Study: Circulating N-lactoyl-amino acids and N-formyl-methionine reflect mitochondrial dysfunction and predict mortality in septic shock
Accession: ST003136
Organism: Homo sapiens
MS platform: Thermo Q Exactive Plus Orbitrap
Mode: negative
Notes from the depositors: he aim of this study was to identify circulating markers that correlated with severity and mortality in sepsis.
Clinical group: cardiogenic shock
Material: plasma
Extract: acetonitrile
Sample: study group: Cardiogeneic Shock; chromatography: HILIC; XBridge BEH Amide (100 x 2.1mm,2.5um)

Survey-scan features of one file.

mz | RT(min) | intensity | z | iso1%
339.110 | 4.63 | 7.4e4 | - | -
296.099 | 4.63 | 6.1e4 | - | -
132.997 | 4.63 | 5.6e4 | - | -
182.989 | 4.63 | 5.2e4 | - | -
211.002 | 4.63 | 3.0e4 | - | -
147.066 | 4.63 | 2.9e4 | - | -
287.041 | 4.63 | 2.7e4 | - | -
306.088 | 4.63 | 2.6e4 | - | -
113.036 | 4.65 | 4.6e5 | - | -
99.007 | 4.65 | 3.8e5 | - | -
218.104 | 4.65 | 2.0e5 | - | -
201.035 | 4.65 | 1.4e5 | - | -
173.057 | 4.65 | 1.3e5 | - | -
307.084 | 4.65 | 1.2e5 | - | -
331.071 | 4.65 | 1.2e5 | - | -
100.986 | 4.65 | 1.0e5 | - | -
326.125 | 4.65 | 1.0e5 | - | -
180.060 | 4.65 | 7.9e4 | - | -
337.088 | 4.65 | 7.2e4 | - | -
251.098 | 4.65 | 6.8e4 | - | -
282.083 | 4.65 | 6.7e4 | - | -
102.038 | 4.65 | 6.4e4 | - | -
215.104 | 4.65 | 5.4e4 | - | -
164.978 | 4.65 | 4.3e4 | - | -
154.046 | 4.65 | 4.3e4 | - | -
145.062 | 4.65 | 4.0e4 | - | -
118.952 | 4.65 | 3.5e4 | - | -
193.035 | 4.65 | 3.4e4 | - | -
142.996 | 4.65 | 3.2e4 | - | -
365.135 | 4.65 | 2.7e4 | - | -
124.052 | 4.65 | 2.5e4 | - | -
283.030 | 4.67 | 4.0e5 | - | -
154.062 | 4.67 | 2.3e5 | - | -
102.056 | 4.67 | 1.7e5 | - | -
263.097 | 4.67 | 1.7e5 | - | -
152.049 | 4.67 | 1.5e5 | - | -
282.034 | 4.67 | 9.9e4 | - | -
178.072 | 4.67 | 7.5e4 | - | -
325.077 | 4.67 | 5.9e4 | - | -
332.145 | 4.67 | 5.8e4 | - | -
198.114 | 4.67 | 5.5e4 | - | -
215.044 | 4.67 | 4.4e4 | - | -
205.053 | 4.67 | 4.3e4 | - | -
202.109 | 4.67 | 4.1e4 | - | -
215.022 | 4.67 | 4.0e4 | - | -
159.078 | 4.67 | 3.8e4 | - | -
189.067 | 4.67 | 3.4e4 | - | -
144.976 | 4.67 | 3.3e4 | - | -
132.030 | 4.67 | 3.3e4 | - | -
215.042 | 4.67 | 2.7e4 | - | -
321.994 | 4.69 | 7.1e4 | - | -
346.038 | 4.69 | 5.9e4 | - | -
213.114 | 4.69 | 3.4e4 | - | -
338.060 | 4.69 | 2.5e4 | - | -
204.014 | 4.71 | 5.9e5 | 1 | 6
469.056 | 4.71 | 1.3e5 | - | -
286.017 | 4.71 | 1.3e5 | - | -
266.015 | 4.71 | 1.2e5 | - | -
339.056 | 4.71 | 9.8e4 | - | -
261.973 | 4.71 | 7.0e4 | - | -
141.012 | 4.71 | 3.8e4 | - | -
116.026 | 4.71 | 2.5e4 | - | -
111.031 | 4.73 | 2.1e5 | - | -
504.132 | 4.73 | 2.0e5 | - | -
226.058 | 4.73 | 1.5e5 | - | -
283.078 | 4.73 | 5.8e4 | - | -
189.077 | 4.73 | 3.9e4 | - | -
182.015 | 4.73 | 3.8e4 | - | -
332.079 | 4.73 | 3.0e4 | - | -
336.657 | 4.73 | 3.0e4 | - | -
199.098 | 4.73 | 2.5e4 | - | -
142.087 | 4.74 | 5.9e4 | - | -
105.038 | 4.74 | 4.3e4 | - | -
181.000 | 4.74 | 3.4e4 | - | -
201.113 | 4.74 | 2.5e4 | - | -
222.135 | 4.76 | 5.6e5 | 1 | 11
673.192 | 4.76 | 3.6e5 | 1 | 25
311.666 | 4.76 | 2.9e5 | 2 | 36
182.043 | 4.76 | 2.5e5 | - | -
305.039 | 4.76 | 1.6e5 | - | -
624.339 | 4.76 | 8.9e4 | - | -
878.212 | 4.76 | 5.4e4 | - | -
106.044 | 4.76 | 5.1e4 | - | -
403.122 | 4.76 | 4.6e4 | - | -
82.041 | 4.76 | 2.6e4 | - | -
111.031 | 4.78 | 3.1e5 | - | -
122.000 | 4.78 | 2.8e5 | - | -
322.065 | 4.78 | 2.7e5 | - | -
112.015 | 4.78 | 2.6e5 | - | -
608.049 | 4.78 | 2.0e5 | 1 | 24
214.102 | 4.78 | 1.7e5 | - | -
166.003 | 4.78 | 1.6e5 | - | -
163.040 | 4.78 | 1.0e5 | - | -
181.064 | 4.78 | 6.2e4 | - | -
343.188 | 4.78 | 6.0e4 | - | -
119.050 | 4.78 | 4.8e4 | - | -
797.096 | 4.80 | 3.1e5 | 1 | 32
385.088 | 4.80 | 3.1e5 | - | -
262.070 | 4.80 | 2.8e5 | 1 | 12
403.027 | 4.80 | 2.7e5 | - | -
360.130 | 4.80 | 1.7e5 | - | -
140.023 | 4.80 | 1.6e5 | - | -
267.010 | 4.80 | 1.5e5 | - | -
590.109 | 4.80 | 1.2e5 | - | -
74.025 | 4.80 | 1.2e5 | - | -
379.069 | 4.80 | 1.1e5 | - | -
281.957 | 4.80 | 1.1e5 | - | -
277.074 | 4.80 | 1.0e5 | - | -
122.025 | 4.80 | 8.8e4 | - | -
148.040 | 4.80 | 7.4e4 | - | -
409.035 | 4.80 | 7.2e4 | - | -
280.084 | 4.80 | 6.4e4 | - | -
202.049 | 4.80 | 6.3e4 | - | -
217.083 | 4.80 | 5.6e4 | - | -
460.986 | 4.80 | 5.2e4 | - | -
136.040 | 4.80 | 5.1e4 | - | -
88.988 | 4.80 | 5.0e4 | - | -
304.978 | 4.80 | 4.6e4 | - | -
93.035 | 4.80 | 4.3e4 | - | -
467.091 | 4.80 | 4.2e4 | - | -
94.005 | 4.80 | 3.9e4 | - | -
526.130 | 4.80 | 3.8e4 | - | -
213.078 | 4.80 | 3.5e4 | - | -
373.044 | 4.80 | 3.2e4 | - | -
276.077 | 4.80 | 2.9e4 | - | -
104.007 | 4.80 | 2.5e4 | - | -
264.035 | 4.82 | 3.4e5 | 1 | 10
445.012 | 4.82 | 2.9e5 | - | -
241.988 | 4.82 | 2.9e5 | - | -
143.035 | 4.82 | 2.7e5 | - | -
180.060 | 4.82 | 1.9e5 | - | -
447.009 | 4.82 | 1.2e5 | - | -
426.972 | 4.82 | 1.2e5 | - | -
404.991 | 4.82 | 1.2e5 | - | -
238.025 | 4.82 | 9.6e4 | - | -
297.949 | 4.82 | 8.8e4 | - | -
299.968 | 4.82 | 6.5e4 | - | -
166.029 | 4.82 | 6.5e4 | - | -
338.088 | 4.82 | 6.1e4 | - | -
650.033 | 4.82 | 5.7e4 | - | -
544.113 | 4.82 | 5.5e4 | - | -
167.021 | 4.82 | 5.5e4 | - | -
171.066 | 4.82 | 5.2e4 | - | -
138.972 | 4.82 | 5.0e4 | - | -
472.030 | 4.82 | 4.5e4 | - | -
96.960 | 4.82 | 4.5e4 | - | -
443.046 | 4.82 | 4.5e4 | - | -
166.013 | 4.82 | 4.1e4 | - | -
179.988 | 4.82 | 3.9e4 | - | -
126.056 | 4.82 | 3.6e4 | - | -
365.089 | 4.82 | 3.4e4 | - | -
534.050 | 4.84 | 4.3e5 | - | -
339.092 | 4.84 | 3.4e5 | - | -
134.028 | 4.84 | 3.0e5 | - | -
255.088 | 4.84 | 1.7e5 | - | -
145.014 | 4.84 | 1.5e5 | - | -
194.906 | 4.84 | 1.4e5 | - | -
221.951 | 4.84 | 1.2e5 | - | -
208.935 | 4.84 | 9.6e4 | - | -
135.045 | 4.84 | 8.0e4 | - | -
200.986 | 4.84 | 7.1e4 | - | -
175.061 | 4.84 | 5.8e4 | - | -
220.971 | 4.84 | 5.2e4 | - | -
219.034 | 4.84 | 5.1e4 | - | -
368.948 | 4.84 | 4.2e4 | - | -
157.051 | 4.84 | 3.8e4 | - | -
127.076 | 4.84 | 2.8e4 | - | -
145.062 | 4.84 | 2.4e4 | - | -
129.031 | 4.84 | 2.4e4 | - | -
476.025 | 4.86 | 4.3e5 | - | -
192.029 | 4.86 | 2.6e5 | - | -
156.053 | 4.86 | 2.6e5 | - | -
333.057 | 4.86 | 1.5e5 | - | -
296.135 | 4.86 | 1.3e5 | - | -
346.966 | 4.86 | 1.3e5 | - | -
185.994 | 4.86 | 1.1e5 | - | -
278.981 | 4.86 | 1.1e5 | - | -
200.969 | 4.86 | 1.1e5 | - | -
136.007 | 4.86 | 9.4e4 | - | -
80.965 | 4.86 | 8.3e4 | - | -
132.900 | 4.86 | 7.3e4 | - | -
154.948 | 4.86 | 6.9e4 | - | -
134.865 | 4.86 | 6.4e4 | - | -
112.937 | 4.86 | 6.0e4 | - | -
151.948 | 4.86 | 4.7e4 | - | -
156.065 | 4.86 | 4.0e4 | - | -
122.033 | 4.86 | 3.5e4 | - | -
102.028 | 4.86 | 3.2e4 | - | -
307.047 | 4.88 | 4.6e5 | 1 | 6
198.075 | 4.88 | 2.4e5 | - | -
117.069 | 4.88 | 1.7e5 | - | -
623.022 | 4.88 | 1.3e5 | - | -
150.017 | 4.88 | 1.0e5 | - | -
210.038 | 4.88 | 9.7e4 | - | -
164.012 | 4.88 | 6.1e4 | - | -
104.036 | 4.88 | 5.3e4 | - | -
351.074 | 4.88 | 5.2e4 | - | -
189.040 | 4.88 | 5.1e4 | - | -
601.039 | 4.88 | 5.0e4 | - | -
491.999 | 4.88 | 4.9e4 | - | -
84.046 | 4.88 | 4.7e4 | - | -
351.011 | 4.88 | 4.0e4 | - | -
396.120 | 4.88 | 3.6e4 | - | -
187.991 | 4.88 | 3.1e4 | - | -
178.062 | 4.88 | 2.9e4 | - | -
227.961 | 4.90 | 4.3e5 | - | -
418.001 | 4.90 | 4.1e5 | - | -
105.019 | 4.90 | 4.0e5 | - | -
521.033 | 4.90 | 3.8e5 | - | -
125.007 | 4.90 | 3.5e5 | - | -
499.051 | 4.90 | 3.3e5 | - | -
543.015 | 4.90 | 3.2e5 | - | -
275.032 | 4.90 | 2.6e5 | - | -
257.078 | 4.90 | 1.7e5 | - | -
125.004 | 4.90 | 1.5e5 | - | -
119.976 | 4.90 | 1.2e5 | - | -
391.021 | 4.90 | 1.2e5 | - | -
396.018 | 4.90 | 9.9e4 | - | -
132.868 | 4.90 | 8.3e4 | - | -
174.077 | 4.90 | 7.2e4 | - | -
285.095 | 4.90 | 7.2e4 | - | -
326.109 | 4.90 | 6.8e4 | - | -
690.012 | 4.90 | 6.7e4 | - | -
422.029 | 4.90 | 6.7e4 | - | -
137.892 | 4.90 | 6.6e4 | - | -
361.007 | 4.90 | 6.4e4 | - | -
558.989 | 4.90 | 6.1e4 | - | -
545.011 | 4.90 | 5.9e4 | - | -
81.953 | 4.90 | 5.2e4 | - | -
337.095 | 4.90 | 3.8e4 | - | -
141.022 | 4.90 | 3.6e4 | - | -
123.020 | 4.90 | 3.4e4 | - | -
112.004 | 4.90 | 2.7e4 | - | -
564.997 | 4.92 | 2.3e5 | - | -
286.978 | 4.92 | 2.0e5 | - | -
397.116 | 4.92 | 1.4e5 | - | -
229.083 | 4.92 | 6.1e4 | - | -
433.974 | 4.92 | 5.6e4 | - | -
711.993 | 4.92 | 5.6e4 | - | -
297.973 | 4.92 | 5.1e4 | - | -
580.971 | 4.92 | 5.1e4 | - | -
419.996 | 4.92 | 5.0e4 | - | -
316.045 | 4.92 | 3.4e4 | - | -
457.134 | 4.94 | 1.8e5 | - | -
164.000 | 4.94 | 1.8e5 | - | -
334.082 | 4.94 | 1.4e5 | - | -
357.110 | 4.94 | 1.3e5 | - | -
338.110 | 4.94 | 9.0e4 | - | -
328.963 | 4.94 | 8.2e4 | - | -
353.007 | 4.94 | 7.9e4 | - | -
156.001 | 4.94 | 4.5e4 | - | -
207.990 | 4.94 | 3.0e4 | - | -
169.062 | 4.96 | 5.2e5 | - | -
181.966 | 4.96 | 4.7e5 | - | -
208.985 | 4.96 | 2.3e5 | - | -
292.072 | 4.96 | 1.7e5 | - | -
183.963 | 4.96 | 1.6e5 | - | -
194.026 | 4.96 | 7.1e4 | - | -
263.969 | 4.96 | 4.6e4 | - | -
411.032 | 4.96 | 4.3e4 | - | -
221.984 | 4.96 | 3.1e4 | - | -
206.010 | 4.98 | 5.2e5 | - | -
102.056 | 4.98 | 3.1e5 | - | -
118.041 | 4.98 | 2.0e5 | - | -
288.014 | 4.98 | 1.1e5 | - | -
370.017 | 4.98 | 5.7e4 | - | -
100.986 | 4.98 | 5.0e4 | - | -
234.976 | 4.98 | 4.7e4 | - | -
142.996 | 4.98 | 2.9e4 | - | -
247.041 | 5.00 | 2.0e5 | - | -
99.020 | 5.00 | 1.2e5 | - | -
261.029 | 5.00 | 1.0e5 | - | -
135.040 | 5.00 | 8.1e4 | - | -
116.973 | 5.02 | 4.3e5 | - | -
142.020 | 5.02 | 4.1e5 | - | -
82.954 | 5.02 | 2.8e5 | - | -
142.051 | 5.02 | 2.2e5 | - | -
118.970 | 5.02 | 1.8e5 | - | -
160.062 | 5.02 | 1.8e5 | - | -
92.928 | 5.02 | 1.8e5 | - | -
209.067 | 5.02 | 9.9e4 | - | -
375.095 | 5.02 | 8.5e4 | - | -
141.011 | 5.02 | 6.2e4 | - | -
287.052 | 5.04 | 5.7e5 | - | -
111.020 | 5.04 | 3.6e5 | - | -
124.003 | 5.04 | 2.5e5 | - | -
99.009 | 5.04 | 2.4e5 | - | -
187.073 | 5.04 | 2.4e5 | - | -
217.021 | 5.04 | 2.3e5 | - | -
292.140 | 5.04 | 2.2e5 | - | -
264.035 | 5.04 | 2.1e5 | - | -
118.918 | 5.04 | 2.0e5 | - | -
314.155 | 5.04 | 1.4e5 | - | -
210.089 | 5.04 | 1.3e5 | - | -
436.130 | 5.04 | 1.2e5 | - | -
263.013 | 5.04 | 1.1e5 | - | -
262.070 | 5.04 | 8.9e4 | - | -
314.092 | 5.04 | 8.6e4 | - | -
345.016 | 5.04 | 8.4e4 | - | -
349.125 | 5.04 | 7.5e4 | - | -
157.062 | 5.04 | 5.3e4 | - | -
310.091 | 5.06 | 5.7e5 | - | -
217.048 | 5.06 | 4.9e5 | - | -
366.151 | 5.06 | 4.6e5 | - | -
283.043 | 5.06 | 4.4e5 | - | -
360.097 | 5.06 | 4.0e5 | - | -
305.023 | 5.06 | 3.5e5 | - | -
299.136 | 5.06 | 3.4e5 | - | -
362.122 | 5.06 | 3.3e5 | - | -
308.135 | 5.06 | 3.1e5 | - | -
175.072 | 5.06 | 2.4e5 | - | -
173.093 | 5.06 | 2.1e5 | - | -
353.157 | 5.06 | 1.6e5 | - | -
296.135 | 5.06 | 1.5e5 | - | -
326.146 | 5.06 | 1.4e5 | - | -
253.081 | 5.06 | 1.3e5 | - | -
147.040 | 5.06 | 1.0e5 | - | -
328.984 | 5.06 | 9.0e4 | - | -
291.027 | 5.06 | 9.0e4 | - | -
364.162 | 5.08 | 5.9e5 | - | -
269.088 | 5.08 | 5.5e5 | 1 | 20
272.098 | 5.08 | 4.5e5 | - | -
185.067 | 5.08 | 4.4e5 | - | -
275.108 | 5.08 | 3.0e5 | - | -
624.339 | 5.08 | 2.7e5 | - | -
370.181 | 5.08 | 2.4e5 | - | -
113.021 | 5.08 | 2.2e5 | - | -
278.118 | 5.08 | 2.1e5 | - | -
259.013 | 5.08 | 2.1e5 | - | -
145.039 | 5.08 | 1.8e5 | - | -
293.176 | 5.08 | 1.5e5 | - | -
127.051 | 5.08 | 1.2e5 | - | -
298.160 | 5.08 | 1.2e5 | - | -
113.993 | 5.08 | 1.1e5 | - | -
220.029 | 5.08 | 9.5e4 | - | -
328.107 | 5.08 | 9.1e4 | - | -
410.987 | 5.08 | 7.6e4 | - | -
128.010 | 5.08 | 6.4e4 | - | -
491.729 | 5.10 | 4.3e5 | 2 | 44
494.739 | 5.10 | 3.9e5 | - | -
219.046 | 5.10 | 3.3e5 | - | -
225.055 | 5.10 | 3.0e5 | - | -
217.019 | 5.10 | 2.9e5 | - | -
186.077 | 5.10 | 1.9e5 | - | -
217.137 | 5.10 | 1.2e5 | - | -
325.125 | 5.10 | 1.2e5 | - | -
154.037 | 5.10 | 1.2e5 | - | -
335.650 | 5.10 | 7.4e4 | - | -
127.001 | 5.12 | 4.1e5 | - | -
305.119 | 5.12 | 3.7e5 | - | -
241.082 | 5.12 | 3.1e5 | - | -
259.077 | 5.12 | 2.1e5 | - | -
145.062 | 5.12 | 2.0e5 | - | -
247.102 | 5.12 | 1.2e5 | - | -
246.981 | 5.12 | 1.2e5 | - | -
112.040 | 5.12 | 1.2e5 | - | -
156.067 | 5.12 | 1.1e5 | - | -
178.072 | 5.12 | 1.0e5 | - | -
217.003 | 5.12 | 9.9e4 | - | -
110.025 | 5.12 | 9.9e4 | - | -
235.020 | 5.12 | 9.6e4 | - | -
174.041 | 5.12 | 9.5e4 | - | -
312.094 | 5.12 | 8.2e4 | - | -
192.088 | 5.12 | 7.2e4 | - | -
173.057 | 5.14 | 5.9e5 | - | -
114.020 | 5.14 | 5.7e5 | - | -
253.057 | 5.14 | 5.3e5 | - | -
196.073 | 5.14 | 4.8e5 | - | -
342.123 | 5.14 | 4.0e5 | - | -
311.110 | 5.14 | 3.8e5 | - | -
171.066 | 5.14 | 3.2e5 | - | -
321.080 | 5.14 | 2.7e5 | - | -
317.130 | 5.14 | 2.4e5 | - | -
220.946 | 5.14 | 2.4e5 | - | -
401.076 | 5.14 | 2.3e5 | - | -
348.142 | 5.14 | 2.2e5 | - | -
183.061 | 5.14 | 2.1e5 | - | -
264.073 | 5.14 | 1.6e5 | - | -
327.101 | 5.14 | 1.5e5 | - | -
113.065 | 5.14 | 1.4e5 | - | -
248.973 | 5.14 | 1.4e5 | - | -
307.084 | 5.14 | 1.4e5 | - | -
226.057 | 5.14 | 1.1e5 | - | -
114.992 | 5.14 | 1.1e5 | - | -
108.030 | 5.14 | 1.0e5 | - | -
311.169 | 5.14 | 1.0e5 | - | -
222.940 | 5.14 | 8.0e4 | - | -
277.087 | 5.14 | 6.9e4 | - | -
215.138 | 5.16 | 5.6e5 | - | -
159.077 | 5.16 | 5.1e5 | - | -
197.082 | 5.16 | 4.6e5 | - | -
261.059 | 5.16 | 3.9e5 | - | -
163.061 | 5.16 | 3.8e5 | - | -
81.035 | 5.16 | 3.5e5 | - | -
156.027 | 5.16 | 3.3e5 | - | -
221.160 | 5.16 | 3.2e5 | - | -
135.048 | 5.16 | 2.8e5 | - | -
117.033 | 5.16 | 2.8e5 | - | -
104.062 | 5.16 | 2.7e5 | - | -
227.079 | 5.16 | 2.6e5 | - | -
